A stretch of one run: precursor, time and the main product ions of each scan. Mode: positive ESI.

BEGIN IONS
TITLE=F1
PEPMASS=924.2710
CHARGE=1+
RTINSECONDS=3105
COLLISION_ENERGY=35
890.520 16
889.744 36
889.100 73
880.816 8
650.658 8
502.855 17
446.953 9
444.857 19
431.013 24
430.118 100
428.919 71
356.141 42
354.983 51
342.170 11
341.001 22
324.843 9
281.055 11
267.241 24
END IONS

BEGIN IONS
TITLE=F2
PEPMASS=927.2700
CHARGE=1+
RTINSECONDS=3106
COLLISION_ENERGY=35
891.689 47
890.474 100
866.476 19
504.175 30
480.236 20
446.942 34
445.701 70
431.974 65
431.132 86
430.140 75
429.057 62
371.933 34
357.129 64
356.015 28
355.099 55
343.079 23
299.253 21
282.023 27
END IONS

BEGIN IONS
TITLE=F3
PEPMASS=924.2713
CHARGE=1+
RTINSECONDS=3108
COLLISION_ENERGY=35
888.472 37
887.566 5
666.407 2
650.366 6
592.341 2
576.774 3
518.704 8
502.860 12
444.958 17
428.961 100
371.101 19
358.332 2
355.023 51
341.130 27
325.133 13
281.089 14
267.021 9
265.242 2
END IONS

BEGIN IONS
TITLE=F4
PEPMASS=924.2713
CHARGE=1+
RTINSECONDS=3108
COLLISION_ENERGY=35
889.400 21
888.347 92
870.982 4
650.487 5
518.662 12
503.976 4
502.652 7
444.753 26
430.095 19
428.962 100
370.830 23
356.065 12
354.990 48
341.839 8
340.969 27
325.040 14
281.110 9
267.116 7
END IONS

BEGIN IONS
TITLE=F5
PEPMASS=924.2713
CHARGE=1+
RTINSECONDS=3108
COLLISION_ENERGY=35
889.897 40
889.182 76
864.368 10
650.913 14
593.992 11
503.819 15
445.897 19
431.189 29
430.076 100
428.883 100
371.867 13
370.900 38
356.051 56
355.053 52
342.151 12
341.161 42
281.144 25
266.929 15
END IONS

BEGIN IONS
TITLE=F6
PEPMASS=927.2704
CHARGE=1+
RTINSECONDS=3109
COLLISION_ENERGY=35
891.236 21
890.486 100
889.629 42
568.098 18
520.664 23
445.806 16
444.970 37
431.787 66
430.794 76
430.018 85
429.104 70
372.017 16
357.157 52
356.081 18
355.058 45
342.147 25
327.079 19
268.865 23
END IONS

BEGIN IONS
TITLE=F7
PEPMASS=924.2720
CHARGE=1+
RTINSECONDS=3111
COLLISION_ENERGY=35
888.413 40
887.575 7
650.657 4
576.961 2
518.723 7
502.977 9
502.301 2
445.043 16
444.402 3
429.003 100
370.894 22
358.146 2
355.089 50
341.052 25
325.141 10
297.035 2
281.161 13
266.973 8
END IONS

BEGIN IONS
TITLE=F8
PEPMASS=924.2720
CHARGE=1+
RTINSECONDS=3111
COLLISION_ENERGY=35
889.649 7
888.586 95
887.916 11
650.704 7
518.774 10
503.969 4
502.801 4
444.895 18
429.974 4
428.989 100
428.387 7
371.031 32
356.077 3
355.141 53
341.121 26
325.123 18
281.116 20
267.053 5
END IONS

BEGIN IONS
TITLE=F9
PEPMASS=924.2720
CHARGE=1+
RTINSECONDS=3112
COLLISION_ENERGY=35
890.470 36
889.729 67
889.057 64
445.034 45
431.402 14
430.785 19
429.839 38
428.984 100
372.158 12
370.970 33
357.300 11
356.173 41
355.077 74
342.218 43
341.055 18
325.068 16
282.191 12
280.991 26
END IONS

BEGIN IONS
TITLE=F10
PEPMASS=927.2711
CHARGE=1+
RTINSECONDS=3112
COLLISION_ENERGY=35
891.678 25
890.217 100
521.015 22
503.971 17
444.940 24
430.810 76
430.090 37
429.014 96
370.947 20
357.022 37
356.151 41
355.024 47
342.309 26
341.090 60
326.116 21
325.180 22
282.002 28
281.139 15
END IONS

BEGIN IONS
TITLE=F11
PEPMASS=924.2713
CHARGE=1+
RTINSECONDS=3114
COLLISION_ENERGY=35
888.441 41
887.630 4
650.575 3
649.927 3
576.548 3
518.746 7
502.786 8
444.890 17
428.926 100
414.977 2
371.059 18
370.442 2
358.355 2
355.039 51
341.159 24
325.000 12
281.065 13
267.031 8
END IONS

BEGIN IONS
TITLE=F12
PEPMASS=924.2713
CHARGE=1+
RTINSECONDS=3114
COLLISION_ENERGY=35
889.492 23
888.375 66
872.819 4
871.694 4
866.910 5
650.283 9
576.670 4
444.876 12
429.984 16
428.961 100
370.885 22
356.168 9
355.174 31
342.134 4
341.367 16
340.740 9
325.122 7
281.068 13
END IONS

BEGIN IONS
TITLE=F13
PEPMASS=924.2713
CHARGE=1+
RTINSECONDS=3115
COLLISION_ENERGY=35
890.769 10
889.950 97
889.196 94
502.612 12
445.989 27
444.994 20
431.159 21
429.977 99
428.935 100
370.901 29
356.218 29
355.146 73
342.076 16
341.171 47
325.180 17
282.126 10
267.106 26
265.079 13
END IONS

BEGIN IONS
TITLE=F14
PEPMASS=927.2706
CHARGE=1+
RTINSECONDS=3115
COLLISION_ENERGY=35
891.085 36
890.243 100
503.831 13
444.913 20
431.008 52
430.052 56
429.213 56
428.509 11
372.997 18
370.683 12
358.691 19
357.023 44
356.149 22
354.970 40
344.190 12
341.085 31
325.074 17
282.206 12
END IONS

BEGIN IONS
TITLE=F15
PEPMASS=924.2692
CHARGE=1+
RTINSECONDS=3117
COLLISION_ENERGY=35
889.517 2
888.503 45
887.784 4
887.150 2
666.483 2
650.289 3
576.116 2
518.731 9
502.908 11
444.847 17
429.004 100
370.877 19
355.015 59
341.110 26
324.980 13
296.779 3
281.101 14
267.006 7
END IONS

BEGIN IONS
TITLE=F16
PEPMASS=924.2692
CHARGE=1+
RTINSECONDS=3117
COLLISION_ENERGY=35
890.052 5
889.422 11
888.425 69
650.534 7
518.893 6
461.319 3
444.892 25
430.086 7
428.892 100
370.922 20
356.232 5
355.124 43
342.079 3
341.049 23
327.053 8
325.054 15
281.134 7
267.063 8
END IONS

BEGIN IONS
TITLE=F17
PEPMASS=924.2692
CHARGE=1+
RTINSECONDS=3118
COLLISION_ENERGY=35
890.548 15
889.553 88
888.777 18
651.854 9
519.033 13
444.748 14
431.046 16
429.876 100
428.832 66
371.794 13
370.955 26
357.198 12
356.186 30
355.045 37
342.002 23
341.228 32
324.962 16
280.904 11
END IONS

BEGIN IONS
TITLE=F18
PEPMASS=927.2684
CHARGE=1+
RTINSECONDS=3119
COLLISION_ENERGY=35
891.549 24
890.411 90
889.549 40
814.682 14
503.948 12
445.760 15
431.070 59
429.992 56
429.016 100
372.036 13
370.945 37
357.181 39
356.210 36
355.246 28
343.085 26
341.196 39
326.335 16
280.943 28
END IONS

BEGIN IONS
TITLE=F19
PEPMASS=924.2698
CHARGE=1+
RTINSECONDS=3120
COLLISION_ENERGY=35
888.860 18
888.237 23
887.396 5
650.833 3
650.198 4
576.568 4
519.115 4
518.472 4
502.889 10
444.914 22
429.024 100
370.979 18
355.095 47
341.090 21
327.154 2
325.091 11
281.043 11
266.999 6
END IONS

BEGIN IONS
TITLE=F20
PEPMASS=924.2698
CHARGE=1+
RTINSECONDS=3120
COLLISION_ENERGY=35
889.527 15
888.540 47
650.511 5
518.949 7
503.302 4
502.700 8
445.907 5
444.913 13
430.065 22
428.947 100
370.939 24
355.896 6
355.068 44
342.015 5
341.165 21
325.039 13
282.059 3
281.172 6
END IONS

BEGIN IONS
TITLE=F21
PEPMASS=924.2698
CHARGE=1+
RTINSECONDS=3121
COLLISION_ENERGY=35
890.596 34
889.501 100
888.649 11
652.462 9
520.067 7
445.939 11
444.947 12
430.769 9
429.962 61
428.899 74
372.086 27
370.950 22
357.137 9
356.272 30
355.176 37
342.108 14
341.164 18
281.154 11
END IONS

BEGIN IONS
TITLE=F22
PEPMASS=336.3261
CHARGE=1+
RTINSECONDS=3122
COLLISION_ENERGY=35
318.781 30
301.324 100
280.225 7
266.287 6
254.280 10
238.300 9
235.185 5
224.286 6
221.226 7
219.266 5
217.104 4
212.234 13
207.197 7
205.035 5
198.216 11
184.229 8
156.183 5
151.114 4
END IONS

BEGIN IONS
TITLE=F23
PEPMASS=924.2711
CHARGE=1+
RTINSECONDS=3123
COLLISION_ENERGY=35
888.675 31
888.071 17
887.163 2
650.851 1
650.142 3
576.787 3
518.764 5
502.860 10
444.815 19
428.949 100
370.890 22
355.065 49
341.058 28
327.159 2
325.049 11
296.776 1
281.117 14
267.073 8
END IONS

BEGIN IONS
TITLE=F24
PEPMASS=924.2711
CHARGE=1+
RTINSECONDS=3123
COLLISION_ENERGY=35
889.699 17
888.849 35
888.189 81
887.258 8
578.608 6
503.651 7
502.659 14
444.840 18
430.033 11
428.986 100
371.040 38
356.039 17
355.070 46
342.006 9
341.131 43
325.158 9
281.178 19
267.022 9
END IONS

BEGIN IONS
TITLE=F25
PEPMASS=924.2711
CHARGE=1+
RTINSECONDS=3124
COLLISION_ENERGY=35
890.436 27
889.355 100
503.863 13
446.424 26
444.889 16
430.976 28
429.960 64
428.892 91
371.951 16
371.133 28
357.280 16
356.057 43
354.958 73
342.115 16
341.056 22
325.155 17
281.159 18
267.146 20
END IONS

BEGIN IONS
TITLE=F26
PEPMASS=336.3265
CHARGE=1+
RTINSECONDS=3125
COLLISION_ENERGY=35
319.250 100
301.247 45
266.170 3
252.233 3
238.231 4
235.196 3
224.263 3
221.163 4
212.240 5
207.000 3
205.237 3
189.229 3
184.116 3
177.149 2
165.177 2
156.107 2
151.137 2
142.142 3
END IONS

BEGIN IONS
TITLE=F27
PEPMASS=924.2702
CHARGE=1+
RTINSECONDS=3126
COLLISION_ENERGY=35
888.520 31
887.816 11
666.509 2
650.561 3
576.490 2
518.821 5
502.973 6
502.342 3
444.847 18
428.960 100
370.869 20
358.408 2
355.125 50
341.038 27
327.064 3
325.073 11
281.116 12
267.131 5
END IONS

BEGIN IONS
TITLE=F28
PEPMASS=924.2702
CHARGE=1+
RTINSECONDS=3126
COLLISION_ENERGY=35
889.506 17
888.511 88
887.416 12
585.011 5
576.480 5
519.009 10
502.932 9
444.868 23
430.040 18
429.004 100
370.980 28
355.147 45
342.075 9
341.043 38
326.250 5
325.147 21
281.161 14
266.943 8
END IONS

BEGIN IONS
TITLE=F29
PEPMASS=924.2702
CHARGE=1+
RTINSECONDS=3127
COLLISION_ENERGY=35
890.639 21
889.680 73
888.952 16
502.874 8
446.042 8
445.034 21
430.973 19
430.075 69
428.925 100
372.276 19
370.735 8
357.123 13
356.106 50
355.124 26
342.178 18
341.076 29
326.149 8
281.196 20
END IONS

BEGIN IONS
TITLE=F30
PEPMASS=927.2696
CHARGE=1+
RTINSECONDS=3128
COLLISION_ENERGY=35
908.480 27
891.359 23
890.331 95
874.285 21
652.556 16
520.865 18
445.855 18
432.111 22
430.955 100
430.027 72
428.877 88
370.815 18
357.228 20
355.155 18
343.102 38
341.012 17
329.109 13
325.043 22
END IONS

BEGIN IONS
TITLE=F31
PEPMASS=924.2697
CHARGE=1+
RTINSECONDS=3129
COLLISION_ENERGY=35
888.463 34
887.813 7
887.138 3
872.513 2
650.683 4
519.057 6
503.012 9
502.368 3
445.052 17
444.440 3
428.963 100
370.997 18
358.437 3
355.084 54
341.132 22
325.134 11
281.077 14
267.049 8
END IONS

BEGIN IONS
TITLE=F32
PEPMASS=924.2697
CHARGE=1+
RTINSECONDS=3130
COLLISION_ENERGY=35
889.933 7
889.229 23
888.265 86
651.789 7
650.321 10
577.079 5
567.171 5
502.937 9
444.930 20
429.973 13
429.007 100
370.994 21
356.006 12
354.986 56
341.116 19
324.993 13
281.081 11
267.226 9
END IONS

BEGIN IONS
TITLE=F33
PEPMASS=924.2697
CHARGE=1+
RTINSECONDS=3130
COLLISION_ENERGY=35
890.695 36
889.568 100
888.873 32
651.629 20
445.903 26
445.090 14
430.993 25
430.045 90
428.988 91
428.329 16
371.050 44
357.102 17
356.121 16
355.288 62
343.071 18
341.191 43
281.227 15
267.139 17
END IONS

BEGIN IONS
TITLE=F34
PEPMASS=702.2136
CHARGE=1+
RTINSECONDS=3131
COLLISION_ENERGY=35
685.210 11
683.907 15
683.175 9
666.763 34
666.141 43
589.418 10
518.929 6
445.010 77
444.244 12
429.047 100
370.861 40
355.169 30
340.927 31
296.905 10
281.132 23
266.998 18
250.996 6
223.148 9
END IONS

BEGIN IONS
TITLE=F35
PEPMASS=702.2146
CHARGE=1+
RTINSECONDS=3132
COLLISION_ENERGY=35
666.567 50
665.845 6
665.202 4
650.412 7
518.982 7
462.459 4
444.905 100
428.929 82
370.899 53
354.999 27
341.003 15
296.853 15
281.094 18
267.064 11
251.096 3
249.008 3
223.146 15
207.072 9
END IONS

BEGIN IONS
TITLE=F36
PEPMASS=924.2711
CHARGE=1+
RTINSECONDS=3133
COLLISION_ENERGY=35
889.081 6
888.354 46
863.502 4
852.508 5
607.346 5
548.722 6
518.969 14
502.450 4
445.034 21
429.010 100
370.991 10
358.193 8
355.127 41
341.194 30
324.793 15
297.018 4
281.139 5
267.217 5
END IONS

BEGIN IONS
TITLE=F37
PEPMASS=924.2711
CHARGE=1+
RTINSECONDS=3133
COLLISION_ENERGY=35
906.415 4
889.499 13
888.675 96
887.036 5
872.269 5
650.731 5
518.895 11
502.896 5
444.922 13
430.126 17
428.957 100
371.034 20
356.180 4
355.211 59
340.978 24
328.049 6
325.237 7
281.042 10
END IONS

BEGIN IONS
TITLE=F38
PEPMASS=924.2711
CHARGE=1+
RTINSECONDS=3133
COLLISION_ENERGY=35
890.425 70
889.400 91
651.357 19
520.045 31
504.945 17
444.719 23
431.063 33
430.030 79
429.012 100
371.987 34
370.943 34
356.163 43
355.172 71
343.160 16
342.107 34
341.204 38
324.908 17
268.229 16
END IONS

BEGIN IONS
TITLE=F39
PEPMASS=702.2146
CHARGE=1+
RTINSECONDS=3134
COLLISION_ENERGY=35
684.974 15
683.995 14
667.586 98
666.504 29
653.468 16
445.857 70
444.970 75
429.973 100
428.878 86
371.947 36
370.900 58
356.111 28
355.133 37
342.071 16
340.996 26
281.280 13
267.107 25
223.038 37
END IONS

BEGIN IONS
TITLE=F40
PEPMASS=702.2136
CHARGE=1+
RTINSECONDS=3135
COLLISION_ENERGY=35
683.840 3
666.599 53
665.793 10
650.594 7
518.740 9
462.564 4
444.870 96
428.942 100
370.893 53
355.168 34
341.172 18
314.262 5
296.878 12
281.138 19
267.095 13
251.080 4
223.095 14
207.125 9
END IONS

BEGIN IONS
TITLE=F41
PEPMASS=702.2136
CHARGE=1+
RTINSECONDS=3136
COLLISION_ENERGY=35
684.885 52
667.358 89
666.389 60
503.045 11
445.951 45
444.867 100
430.023 77
428.944 87
371.877 31
370.860 62
356.052 11
355.138 38
341.000 14
296.990 19
282.043 10
281.134 38
267.033 22
223.184 19
END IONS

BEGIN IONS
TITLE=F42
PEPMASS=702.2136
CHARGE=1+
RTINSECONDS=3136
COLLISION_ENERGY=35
685.816 42
668.605 76
667.622 100
446.859 36
445.950 56
444.901 41
430.979 76
429.910 65
429.028 74
372.130 27
370.857 46
357.043 31
355.114 22
343.165 19
341.058 22
281.057 20
267.178 31
223.058 27
END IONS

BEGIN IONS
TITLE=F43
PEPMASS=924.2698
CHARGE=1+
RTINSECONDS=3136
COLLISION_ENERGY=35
907.227 5
905.237 9
888.198 32
742.598 5
650.376 9
611.539 9
592.522 5
502.904 8
444.866 14
429.028 100
370.968 24
355.036 62
341.167 52
327.009 6
325.107 19
296.702 11
295.030 7
281.119 18
END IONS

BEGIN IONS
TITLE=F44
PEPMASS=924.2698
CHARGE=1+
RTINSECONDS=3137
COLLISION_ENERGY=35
889.549 14
888.434 68
887.025 7
593.104 3
576.672 3
518.593 4
502.838 4
445.867 5
444.815 14
430.028 20
428.898 100
371.008 22
356.339 3
355.045 35
341.081 25
325.202 14
281.110 9
267.017 4
END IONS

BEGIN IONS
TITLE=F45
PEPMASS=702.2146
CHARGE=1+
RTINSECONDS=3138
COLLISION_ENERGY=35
666.627 56
665.802 10
650.485 8
518.583 7
444.889 100
428.953 97
370.960 55
355.077 32
341.131 16
314.159 5
296.968 17
281.150 23
267.144 14
265.108 3
251.013 3
249.113 3
223.170 15
207.044 8
END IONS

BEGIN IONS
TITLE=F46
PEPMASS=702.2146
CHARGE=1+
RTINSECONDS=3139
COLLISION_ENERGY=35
684.860 17
683.890 21
667.606 49
666.385 72
503.289 11
445.965 25
444.934 100
429.998 48
428.952 94
372.025 21
370.890 63
356.170 14
355.111 47
341.027 17
297.006 17
281.196 20
267.123 19
223.187 25
END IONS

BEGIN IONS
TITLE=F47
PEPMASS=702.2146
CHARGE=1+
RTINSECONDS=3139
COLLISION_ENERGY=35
685.945 14
685.030 18
668.545 38
667.562 98
446.892 32
445.883 100
444.864 49
431.030 37
430.008 96
428.965 56
371.913 42
370.956 40
356.047 27
355.062 31
341.160 13
281.323 15
267.195 17
223.038 27
END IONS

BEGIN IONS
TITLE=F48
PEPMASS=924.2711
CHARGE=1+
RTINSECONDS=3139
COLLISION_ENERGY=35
905.902 7
888.761 19
887.781 18
777.760 3
714.545 4
650.512 4
641.392 2
620.590 3
547.639 3
503.107 10
444.986 15
429.014 100
370.995 10
355.071 31
340.973 44
324.943 11
281.173 7
267.198 11
END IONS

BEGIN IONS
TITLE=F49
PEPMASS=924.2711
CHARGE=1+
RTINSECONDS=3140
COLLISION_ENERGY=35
889.702 17
888.903 44
888.284 18
887.652 7
866.981 5
694.649 6
502.917 8
445.081 8
429.969 21
428.979 100
371.906 8
370.854 16
356.151 11
355.023 45
341.144 30
326.243 5
325.214 15
281.182 22
END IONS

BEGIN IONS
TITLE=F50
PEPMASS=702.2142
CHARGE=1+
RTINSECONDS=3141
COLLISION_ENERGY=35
666.474 56
665.537 5
650.645 6
518.751 10
462.452 4
444.923 100
429.055 98
371.132 47
355.118 30
341.039 16
296.922 15
281.111 21
267.100 13
265.129 3
251.070 3
249.106 3
223.075 13
207.175 9
END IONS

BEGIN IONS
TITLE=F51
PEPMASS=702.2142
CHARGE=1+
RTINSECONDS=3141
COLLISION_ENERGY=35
684.237 8
667.651 24
666.529 74
665.817 17
653.364 9
518.876 9
446.051 17
444.811 100
429.939 23
429.006 86
370.897 62
355.104 38
340.991 18
314.735 6
296.924 18
281.131 26
267.068 17
223.102 16
END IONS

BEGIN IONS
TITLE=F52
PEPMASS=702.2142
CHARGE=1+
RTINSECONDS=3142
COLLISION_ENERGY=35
668.640 23
667.657 100
666.995 17
666.254 14
445.914 85
445.094 59
431.053 33
429.942 72
428.974 51
371.923 39
370.953 35
356.046 27
355.088 18
342.076 14
297.018 14
281.073 18
266.983 18
223.026 14
END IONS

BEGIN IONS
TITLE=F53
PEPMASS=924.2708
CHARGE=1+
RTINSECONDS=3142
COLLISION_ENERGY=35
905.786 10
888.526 71
887.657 9
809.818 12
666.285 8
611.425 6
519.486 9
505.386 5
472.493 6
444.987 22
428.948 100
371.013 17
355.147 58
341.175 29
325.083 16
296.955 5
295.252 5
281.161 20
END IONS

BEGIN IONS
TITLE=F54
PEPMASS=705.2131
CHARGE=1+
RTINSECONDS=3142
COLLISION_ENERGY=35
686.272 34
669.584 71
668.881 46
519.975 25
447.960 39
446.997 82
445.978 46
445.072 33
432.077 83
431.024 100
430.097 59
429.227 51
374.131 28
372.981 39
371.895 38
370.916 27
356.971 46
356.116 38
END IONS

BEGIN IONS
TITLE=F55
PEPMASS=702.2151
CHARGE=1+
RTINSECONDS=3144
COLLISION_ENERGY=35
666.613 46
665.831 14
650.412 7
518.986 7
462.279 5
444.939 96
444.332 12
428.953 100
370.905 57
355.135 34
341.141 17
296.885 15
281.178 20
266.996 13
265.113 4
249.122 3
223.094 15
207.040 8
END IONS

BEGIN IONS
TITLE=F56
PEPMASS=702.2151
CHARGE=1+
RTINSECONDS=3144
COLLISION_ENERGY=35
685.337 16
683.609 18
667.628 27
666.898 37
666.255 52
503.262 20
445.959 38
444.938 91
429.941 42
428.883 100
372.058 18
370.845 46
355.136 30
341.020 21
297.026 19
281.115 18
267.004 21
223.095 11
END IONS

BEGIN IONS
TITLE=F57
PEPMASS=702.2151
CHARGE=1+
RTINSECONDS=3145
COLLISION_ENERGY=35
686.449 21
685.643 22
668.572 76
667.452 82
447.021 46
445.991 84
444.914 61
431.096 54
430.055 100
428.996 90
372.902 27
371.859 46
370.874 61
355.095 30
343.174 21
298.116 20
281.220 25
267.111 19
END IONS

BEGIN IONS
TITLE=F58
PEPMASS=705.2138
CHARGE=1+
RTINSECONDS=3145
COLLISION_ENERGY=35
687.165 48
686.172 31
669.707 60
668.897 62
447.820 73
446.860 100
445.952 40
444.911 32
431.977 86
430.983 88
429.998 75
429.016 32
373.945 30
372.917 52
371.879 25
356.079 32
342.116 26
341.041 23
END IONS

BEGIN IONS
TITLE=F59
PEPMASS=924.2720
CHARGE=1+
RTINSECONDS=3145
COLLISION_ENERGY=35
905.468 5
888.523 55
887.671 13
874.409 6
636.788 8
518.694 11
502.951 6
444.904 14
429.030 100
370.837 22
358.439 5
355.149 58
341.169 22
327.105 5
324.993 18
284.823 5
281.215 16
267.165 12
END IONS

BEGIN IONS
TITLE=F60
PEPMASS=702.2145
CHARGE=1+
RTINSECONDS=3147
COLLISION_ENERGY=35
666.489 54
665.604 5
650.643 6
649.735 2
518.896 9
444.936 100
428.990 95
370.904 55
355.210 31
341.137 16
296.906 16
281.173 23
267.037 13
265.207 3
251.034 3
249.061 3
223.073 17
207.075 11
END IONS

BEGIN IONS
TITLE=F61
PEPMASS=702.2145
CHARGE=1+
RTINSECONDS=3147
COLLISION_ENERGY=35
684.795 15
667.760 25
666.744 44
665.995 51
653.197 12
445.961 30
444.944 100
429.960 27
428.926 99
370.913 59
356.102 13
354.965 50
341.102 12
296.936 17
281.081 30
268.138 12
267.060 22
223.126 16
END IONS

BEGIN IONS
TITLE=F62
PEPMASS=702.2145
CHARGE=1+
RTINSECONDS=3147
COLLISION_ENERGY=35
685.472 26
668.766 19
667.646 96
666.895 55
446.930 22
445.876 92
444.911 54
431.078 39
429.962 100
428.934 66
371.909 36
370.918 38
356.087 18
354.996 25
341.045 16
281.143 19
267.114 21
223.095 28
END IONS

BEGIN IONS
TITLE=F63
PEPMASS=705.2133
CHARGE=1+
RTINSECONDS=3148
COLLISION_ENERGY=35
669.545 100
668.383 49
593.502 24
448.028 55
446.845 63
445.768 56
431.951 81
430.974 82
430.073 40
429.073 16
373.947 19
372.908 26
372.003 17
371.031 22
357.124 31
341.049 25
282.050 21
281.138 20
END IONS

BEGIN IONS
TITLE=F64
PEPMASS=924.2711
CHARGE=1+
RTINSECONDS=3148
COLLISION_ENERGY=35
907.362 6
905.550 10
890.826 5
888.641 54
888.026 22
879.813 6
576.812 11
502.988 30
460.743 5
444.970 11
429.041 100
385.283 7
371.098 24
355.101 43
341.169 43
325.246 18
281.113 27
266.977 9
END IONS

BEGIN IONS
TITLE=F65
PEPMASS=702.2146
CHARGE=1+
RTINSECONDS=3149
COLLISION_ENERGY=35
666.596 49
665.952 13
650.511 7
518.762 11
444.960 84
444.317 8
429.043 100
370.893 49
355.041 32
341.019 16
296.948 16
281.158 21
267.098 13
265.145 3
251.107 3
249.071 3
223.145 16
207.139 9
END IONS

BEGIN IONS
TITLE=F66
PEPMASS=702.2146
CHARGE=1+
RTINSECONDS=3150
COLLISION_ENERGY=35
684.926 10
667.712 23
666.661 52
665.981 22
445.851 13
444.889 100
429.972 24
428.976 87
372.026 11
370.930 51
356.125 12
355.159 32
341.069 19
296.881 15
281.071 22
267.086 13
223.071 10
207.100 12
END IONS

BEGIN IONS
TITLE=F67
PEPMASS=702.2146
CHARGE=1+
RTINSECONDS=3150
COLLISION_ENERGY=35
685.264 22
668.493 36
667.564 100
446.891 32
445.989 58
444.914 44
431.089 47
430.011 63
429.034 41
373.025 11
371.982 26
370.978 22
356.018 17
355.028 27
342.105 11
341.072 15
281.204 19
267.120 17
END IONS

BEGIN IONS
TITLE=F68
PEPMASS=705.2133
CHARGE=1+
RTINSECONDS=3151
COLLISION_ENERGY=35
686.498 19
669.500 84
668.123 25
593.639 30
447.774 50
445.976 80
431.943 75
431.010 100
430.021 43
429.108 39
374.036 29
372.962 22
372.040 27
357.354 33
356.253 22
355.333 19
281.030 23
266.988 26
END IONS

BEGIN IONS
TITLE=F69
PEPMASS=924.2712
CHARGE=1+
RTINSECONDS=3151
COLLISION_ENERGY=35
905.580 5
888.471 44
863.580 3
817.743 3
793.579 2
776.586 5
651.082 3
518.581 3
503.063 5
429.073 100
420.417 3
415.235 5
370.891 7
355.119 26
341.070 27
325.071 8
281.113 13
266.922 8
END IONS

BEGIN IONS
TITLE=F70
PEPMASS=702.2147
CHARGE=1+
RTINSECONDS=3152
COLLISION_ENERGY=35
683.421 3
666.572 49
665.758 7
650.549 5
518.709 6
462.712 3
444.882 100
428.967 95
370.951 47
355.139 30
341.066 17
314.682 4
296.915 16
281.161 23
267.068 14
265.195 3
223.089 14
207.137 9
END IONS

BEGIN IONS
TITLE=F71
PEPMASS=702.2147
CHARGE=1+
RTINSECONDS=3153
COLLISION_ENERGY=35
684.795 25
667.607 66
666.597 54
653.631 13
446.028 39
444.861 87
430.049 51
429.006 100
371.914 29
370.894 35
356.218 14
355.027 32
341.084 15
296.823 16
281.117 23
267.101 19
223.137 15
207.108 14
END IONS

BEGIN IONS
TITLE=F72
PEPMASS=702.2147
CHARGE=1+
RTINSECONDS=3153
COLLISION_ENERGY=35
685.965 31
685.229 20
668.892 26
668.267 56
667.602 25
666.996 21
446.889 52
445.897 46
444.932 48
431.065 100
429.935 43
428.872 60
372.849 32
371.995 24
370.932 40
357.107 27
356.045 30
355.120 30
END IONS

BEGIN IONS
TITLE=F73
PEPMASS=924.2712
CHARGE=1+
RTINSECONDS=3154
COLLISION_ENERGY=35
905.207 6
888.922 44
888.169 49
878.987 6
861.428 7
787.624 7
619.529 8
519.038 10
503.070 10
444.874 20
429.025 100
411.292 6
370.940 34
355.115 90
341.252 38
324.877 7
297.079 7
280.994 15
END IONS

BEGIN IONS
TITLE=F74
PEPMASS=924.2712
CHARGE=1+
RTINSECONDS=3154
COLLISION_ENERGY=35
906.121 8
889.966 14
889.348 31
888.523 63
887.390 9
660.231 7
650.456 15
503.070 9
444.932 14
430.074 42
428.950 100
371.045 18
358.702 9
355.134 73
341.815 10
341.102 29
327.074 9
325.077 31
END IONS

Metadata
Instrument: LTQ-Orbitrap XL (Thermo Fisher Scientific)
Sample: blank injection
Project: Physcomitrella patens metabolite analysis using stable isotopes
